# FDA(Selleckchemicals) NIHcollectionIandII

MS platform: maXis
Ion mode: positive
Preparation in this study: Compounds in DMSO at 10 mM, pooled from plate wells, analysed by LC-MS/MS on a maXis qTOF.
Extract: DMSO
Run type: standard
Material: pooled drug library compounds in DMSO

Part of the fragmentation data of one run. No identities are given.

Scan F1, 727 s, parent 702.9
strong (>30%): 159.0 227.0 362.9 430.9 498.9
medium (5-30%): 294.9 499.9 566.9 634.9 702.9
weak (<5%): 55.1 84.3 91.1 187.1 216.9 224.6 226.7 228.0 232.9 242.7 243.9 363.9 364.0 420.9 431.9 432.0 500.9 635.9

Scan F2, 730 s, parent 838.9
strong (>30%): 227.0 430.9 566.9 702.9
medium (5-30%): 159.0 228.0 228.9 294.9 362.9 363.9 498.9 567.9 568.9 634.9 635.9 703.9 770.8 838.9
weak (<5%): 46.1 237.0 243.9 275.2 278.2 296.0 361.6 431.0 432.1 638.9

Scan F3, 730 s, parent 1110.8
strong (>30%): 226.9 362.9 430.9
medium (5-30%): 159.0 294.9 353.9 384.9 431.9 464.9 498.9 566.9 567.9 702.9 703.9 838.8 839.8 888.9 906.8 953.7 974.8 975.3 975.8 989.4 1008.8 1078.3 1106.9 1110.8 1110.9

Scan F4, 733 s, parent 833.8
strong (>30%): 159.0 227.0 702.9
medium (5-30%): 216.9 228.0 235.1 294.9 355.0 359.3 360.9 362.9 363.9 420.9 430.9 446.9 498.9 499.4 507.1 566.9 572.9 573.8 628.9 634.9 696.3 703.9 770.9 831.8 832.1

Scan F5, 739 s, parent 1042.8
strong (>30%): 227.0 362.9 430.9
medium (5-30%): 114.5 159.0 169.1 242.9 253.4 363.9 431.1 432.9 498.9 547.1 565.0 566.9 567.9 634.9 702.9 770.9 833.8 838.8 906.8 907.8 910.3 974.8 975.4 1008.8 1042.9

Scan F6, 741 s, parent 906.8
strong (>30%): 227.0 362.9 430.9 566.9 634.9 702.9 770.8
medium (5-30%): 73.7 107.4 159.0 207.3 287.0 293.0 294.7 294.9 352.9 379.9 431.9 446.9 498.9 583.9 635.9 771.9 772.9 838.8 839.8 906.6 906.8

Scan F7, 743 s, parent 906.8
strong (>30%): 227.0 362.9 634.9 770.9
medium (5-30%): 157.0 159.0 199.5 228.0 251.1 294.9 430.9 431.9 498.9 566.9 568.9 702.9 703.0 704.9 771.9 818.9 838.8 903.2 903.6 906.6
weak (<5%): 234.9 363.9 805.3 880.8

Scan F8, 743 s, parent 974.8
strong (>30%): 227.0 362.9 430.9 702.9
medium (5-30%): 51.7 66.3 159.0 224.1 229.0 238.6 242.9 294.9 295.9 333.7 336.9 364.9 431.9 498.9 558.9 566.9 634.9 703.9 758.3 770.8 772.9 838.8 906.8 940.8

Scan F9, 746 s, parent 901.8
strong (>30%): 227.0 362.9
medium (5-30%): 50.3 91.0 119.1 159.0 226.9 228.0 244.9 294.9 295.2 354.9 369.9 430.9 431.9 488.9 498.9 499.9 566.9 634.9 702.9 703.9 766.8 770.9 772.8 830.8 837.6 838.8
